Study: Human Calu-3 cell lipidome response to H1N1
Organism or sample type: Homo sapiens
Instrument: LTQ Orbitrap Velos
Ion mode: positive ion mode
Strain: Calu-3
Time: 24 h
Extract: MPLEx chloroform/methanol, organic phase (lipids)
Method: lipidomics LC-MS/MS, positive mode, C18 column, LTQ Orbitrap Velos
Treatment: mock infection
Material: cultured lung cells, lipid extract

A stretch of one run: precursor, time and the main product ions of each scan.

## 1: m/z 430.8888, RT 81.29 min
[208.848 88]; [210.911 41]; [318.887 470]; [320.896 999]; [412.232 23]; [413.225 39]

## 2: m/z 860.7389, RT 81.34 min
[184.075 999]; [185.044 246]; [186.012 111]; [490.095 40]; [500.528 35]; [576.471 44]; [604.322 54]; [675.949 38]; [677.797 71]; [714.700 42]; [717.287 36]; [719.879 46]; [773.632 96]; [778.640 45]; [800.820 173]; [801.712 78]; [815.041 53]; [816.630 55]; [817.389 37]; [842.704 126]; [843.678 310]; [844.478 37]

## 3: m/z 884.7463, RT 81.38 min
[183.986 999]; [185.073 23]; [601.574 28]; [602.492 20]; [616.490 24]; [628.445 35]; [824.659 40]; [826.044 23]; [865.973 26]; [866.791 78]; [867.728 51]

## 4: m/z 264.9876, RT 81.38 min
[221.993 81]; [222.976 999]; [223.978 503]; [224.979 165]; [247.972 33]; [264.987 541]

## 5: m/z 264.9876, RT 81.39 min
[123.167 75]; [125.079 66]; [149.195 52]; [153.086 78]; [163.085 80]; [166.029 48]; [177.055 53]; [181.015 157]; [201.129 65]; [204.135 64]; [205.092 234]; [206.017 62]; [207.190 102]; [209.138 89]; [219.171 97]; [220.100 40]; [222.074 98]; [223.068 106]; [237.184 104]; [246.235 285]; [247.220 999]; [248.128 115]

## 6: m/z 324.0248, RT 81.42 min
[137.113 37]; [179.109 21]; [248.028 21]; [249.262 50]; [250.072 24]; [253.097 38]; [263.268 67]; [263.995 999]; [264.964 521]; [266.181 74]; [268.257 24]; [278.193 30]; [280.130 26]; [281.085 48]; [282.195 62]; [287.190 22]; [296.145 49]; [305.253 224]; [306.172 134]; [307.249 92]

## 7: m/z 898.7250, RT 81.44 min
[183.987 999]; [492.418 88]; [520.443 80]; [599.574 204]; [600.778 64]; [601.576 156]; [603.714 96]; [614.643 88]; [619.694 95]; [635.025 64]; [813.718 87]; [835.783 84]; [838.392 204]; [839.050 65]; [839.763 251]; [840.972 100]; [863.005 73]; [870.208 71]; [880.019 147]; [881.126 341]; [881.815 563]; [890.154 145]

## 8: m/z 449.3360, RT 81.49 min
[142.095 61]; [289.155 64]; [290.302 176]; [291.259 243]; [307.105 80]; [308.224 95]; [348.807 70]; [352.292 58]; [353.218 60]; [365.212 58]; [375.341 111]; [389.012 580]; [390.283 189]; [391.087 365]; [393.069 60]; [406.255 65]; [414.215 66]; [417.384 56]; [421.431 109]; [431.304 999]; [432.342 320]; [440.177 65]

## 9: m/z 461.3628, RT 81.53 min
[99.127 32]; [155.126 33]; [289.242 121]; [303.307 70]; [307.236 49]; [321.333 70]; [373.216 50]; [375.219 48]; [399.374 31]; [401.217 143]; [402.264 79]; [403.294 163]; [415.434 44]; [417.308 41]; [419.418 29]; [442.542 31]; [443.345 354]; [444.322 213]; [445.209 51]; [452.518 103]; [459.195 63]; [461.363 999]

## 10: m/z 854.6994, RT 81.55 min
[183.976 349]; [671.795 29]; [769.488 23]; [794.614 184]; [795.690 999]; [796.771 36]; [836.877 71]; [837.705 126]

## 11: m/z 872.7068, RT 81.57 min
[184.029 999]; [464.501 72]; [465.349 35]; [490.441 50]; [491.417 59]; [492.486 169]; [575.722 41]; [599.583 33]; [601.577 57]; [672.441 35]; [687.694 142]; [730.384 38]; [754.930 29]; [784.733 30]; [812.514 63]; [813.560 141]; [814.448 35]; [828.660 33]; [840.574 44]; [850.948 33]; [854.701 311]; [855.660 212]

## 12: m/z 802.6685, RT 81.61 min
[183.977 999]; [184.976 30]; [546.417 29]; [560.289 21]; [619.654 20]; [661.812 22]; [742.351 27]; [758.974 23]; [784.162 21]; [784.946 83]
